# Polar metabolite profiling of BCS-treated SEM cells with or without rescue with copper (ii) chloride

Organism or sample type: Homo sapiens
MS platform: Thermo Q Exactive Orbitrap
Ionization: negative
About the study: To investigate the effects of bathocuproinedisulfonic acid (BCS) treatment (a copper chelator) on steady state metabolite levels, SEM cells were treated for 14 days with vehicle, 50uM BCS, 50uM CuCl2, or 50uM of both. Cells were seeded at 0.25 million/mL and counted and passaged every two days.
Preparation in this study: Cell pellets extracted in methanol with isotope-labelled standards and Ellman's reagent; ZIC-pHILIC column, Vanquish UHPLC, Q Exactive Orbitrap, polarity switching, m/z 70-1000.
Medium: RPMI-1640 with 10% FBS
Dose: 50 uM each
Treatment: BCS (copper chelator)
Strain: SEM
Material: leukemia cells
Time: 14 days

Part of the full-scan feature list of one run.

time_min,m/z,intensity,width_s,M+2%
8.31,383.047,3.9e6,6,3
8.31,364.057,3.0e6,6,-
8.31,390.049,2.5e6,9,-
8.33,363.038,9.4e6,7,-
8.33,391.033,5.4e6,6,3
8.33,362.041,2.4e6,6,-
8.46,139.985,2.9e6,12,-
8.46,115.004,2.7e6,19,-
8.46,161.009,2.6e6,21,-
8.46,127.004,2.1e6,13,-
8.49,94.981,7.6e6,16,-
8.49,231.051,2.6e6,8,-
8.49,87.009,1.9e6,24,-
8.56,237.062,2.3e6,15,-
8.59,94.981,7.5e6,6,-
8.63,308.099,2.0e6,10,-
8.66,167.044,8.9e6,7,-
8.66,195.051,6.8e6,12,-
8.66,165.099,1.9e6,7,-
8.68,353.071,5.1e6,13,-
8.68,231.062,2.5e6,10,-
8.68,331.089,1.0e7,11,2
8.70,339.074,2.0e8,12,3
8.70,338.078,5.0e7,12,-
8.70,373.045,3.3e6,9,-
8.71,165.040,7.3e8,12,-
8.71,75.009,7.3e6,6,-
8.71,129.019,5.7e6,9,-
8.76,130.051,3.1e6,9,-
8.76,371.019,2.4e6,16,4
8.78,75.009,7.2e6,46,-
8.86,168.012,4.9e6,49,-
8.86,171.006,3.8e6,12,-
8.86,318.096,2.5e6,9,-
8.88,245.030,3.0e6,18,3
8.90,259.046,5.9e6,10,2
8.93,94.981,8.6e6,76,-
9.00,124.007,2.8e7,12,5
9.10,163.025,6.9e6,13,-
9.12,346.056,2.1e6,10,3
9.15,145.062,3.1e7,12,1
9.15,127.051,2.2e6,12,-
9.17,242.067,1.9e6,26,-
9.22,323.062,5.0e6,12,2
9.22,662.104,2.1e6,10,-
9.30,261.073,2.8e6,9,-
9.30,131.046,6.3e6,13,1
9.38,161.046,2.6e6,10,-
9.43,188.057,2.9e6,10,-
9.50,229.977,2.0e6,10,4
9.53,182.010,2.4e6,12,-
9.57,146.046,1.5e8,10,1
9.57,128.035,1.9e7,10,1
9.57,152.060,5.1e6,10,-
9.57,315.082,3.2e6,10,-
9.57,102.056,2.0e6,10,-
9.59,331.072,3.2e6,42,-
9.62,75.009,6.0e6,10,-
9.62,214.049,5.5e6,10,3
9.65,247.046,3.2e6,10,1
9.67,160.025,3.1e6,30,-
9.75,174.041,1.3e7,9,1
9.75,182.059,7.4e6,15,-
9.75,96.970,6.2e6,15,-
9.75,244.059,5.6e6,13,-
9.80,137.041,4.1e6,12,-
9.80,132.030,2.0e6,10,-
9.80,91.022,1.9e6,114,-
9.90,277.944,9.5e6,11,9
9.90,75.009,7.5e6,18,-
9.94,153.997,3.1e7,12,5
9.94,304.061,2.4e7,10,4
9.96,503.054,6.0e7,12,10
9.96,506.058,7.2e6,12,9
9.96,363.034,5.8e6,11,-
9.96,675.073,3.0e6,9,15
9.96,307.065,2.4e6,11,-
9.96,343.020,2.3e6,9,-
9.97,171.006,3.9e7,12,-
9.99,381.045,2.0e6,12,-
10.06,391.033,2.7e6,18,-
10.09,409.043,6.5e6,17,-
10.09,87.009,4.8e6,22,-
10.09,427.054,4.0e6,16,-
10.09,164.056,2.7e6,21,-
10.12,191.020,2.2e7,22,11
10.12,209.030,6.8e6,21,2
10.12,401.058,4.1e6,16,-
10.12,383.047,2.8e6,18,-
10.12,111.009,2.1e6,15,-
10.14,419.068,2.4e6,16,4
10.14,129.019,1.7e7,18,-
10.16,365.054,2.4e6,10,3
10.17,147.030,4.1e7,13,1
10.17,117.019,1.4e7,10,1
10.17,426.022,4.0e6,13,3
10.17,347.043,2.0e6,9,3
10.22,94.981,8.9e6,13,-
10.24,606.075,2.1e6,11,5
10.24,217.035,2.1e6,23,-
10.39,245.971,1.9e7,13,5
10.42,145.014,3.1e6,12,-
10.44,75.009,6.0e6,36,-
10.57,103.004,2.3e6,8,-
10.64,128.035,1.3e7,12,-
10.64,172.025,5.9e6,11,-
10.64,86.025,4.4e6,11,-
10.67,179.056,3.2e7,14,1
10.67,105.019,1.1e7,12,-
10.67,365.054,5.1e6,7,3
10.67,363.002,2.7e6,6,-
10.67,161.046,2.1e6,14,-
10.72,321.064,2.6e6,8,-
10.72,319.012,1.9e6,8,-
10.74,94.981,9.0e6,36,-
10.74,163.025,4.2e6,17,-
10.77,133.014,6.4e7,12,1
10.77,115.004,4.7e6,11,-
10.77,275.021,2.6e6,5,-
10.92,229.035,2.4e6,9,-
10.92,247.046,3.7e6,8,2
10.92,217.035,2.0e6,15,-
10.95,75.009,5.4e6,20,-
11.02,393.012,2.9e6,15,2
11.02,207.015,2.1e7,13,2
11.05,135.030,8.4e7,15,1
11.05,136.033,4.0e6,15,-
11.07,423.023,5.0e7,10,4
11.07,422.027,1.2e7,10,-
11.07,261.948,7.0e6,18,9
11.17,527.957,6.2e6,13,15
11.17,505.988,1.6e7,13,3
11.17,263.475,3.8e6,12,-
11.20,75.009,5.5e6,65,-
11.30,175.036,4.6e7,12,1
11.30,132.030,4.4e7,12,1
11.50,118.999,1.4e7,12,1
11.50,149.009,6.2e6,11,1
11.52,245.030,4.0e6,14,2
11.67,88.988,2.5e6,9,-
11.83,88.988,7.1e7,8,1
11.83,220.940,9.0e6,9,4
11.83,298.917,6.4e6,8,6
11.83,148.955,2.7e6,12,-
11.85,210.972,6.6e6,17,-
11.90,288.950,7.5e6,19,-
11.98,88.988,3.4e7,8,-
12.00,94.981,6.4e6,6,-
12.08,96.960,2.1e6,12,-
12.18,191.020,7.9e6,14,1
12.38,91.022,2.0e6,9,-
12.46,197.987,1.4e8,15,4
12.46,153.997,3.1e7,17,4
12.46,123.999,4.4e6,14,6
12.51,75.009,4.4e6,29,-
12.63,304.079,7.3e6,9,2
12.69,94.981,6.4e6,6,-
12.92,252.981,3.3e6,18,-
13.12,75.009,3.6e6,24,-
13.22,94.981,6.4e6,15,-
13.43,94.981,6.0e6,6,-
13.55,94.981,6.3e6,17,-
13.61,75.009,3.4e6,14,-
13.91,320.063,2.5e6,10,2
13.96,94.981,6.1e6,12,-
14.27,94.981,6.3e6,12,-
14.27,172.958,2.7e6,99,-
14.42,194.906,3.4e6,53,-
14.42,75.009,3.1e6,44,-
14.52,94.981,6.2e6,6,-
14.54,173.104,4.2e6,21,-
14.57,183.113,2.2e6,23,-
14.97,94.981,5.9e6,9,-
15.08,75.009,2.8e6,20,-
15.31,75.009,2.7e6,8,-
15.38,94.981,6.1e6,28,-
15.53,410.960,4.3e6,18,8
15.61,172.958,3.1e6,113,-
15.82,94.981,6.1e6,6,-
16.00,94.981,5.9e6,6,-
16.38,94.981,5.7e6,14,-
16.66,94.981,5.9e6,9,-
16.81,94.981,5.5e6,6,-
17.07,94.981,5.4e6,5,-
17.50,94.981,5.5e6,6,-
17.73,94.981,5.1e6,8,-
18.27,100.986,5.1e6,6,-
18.35,94.981,5.4e6,12,-
18.52,930.694,4.1e6,19,-
18.52,96.988,3.1e6,28,-
18.52,579.812,2.4e6,16,-
18.54,206.950,1.8e7,26,-
18.54,824.729,8.2e6,19,-
18.54,718.764,5.5e6,19,-
18.54,771.749,2.8e6,18,-
18.54,314.900,2.6e6,16,-
18.54,204.971,2.2e6,23,-
18.56,312.914,1.5e7,23,-
18.56,272.922,2.4e6,25,-
18.56,270.942,2.0e6,22,-
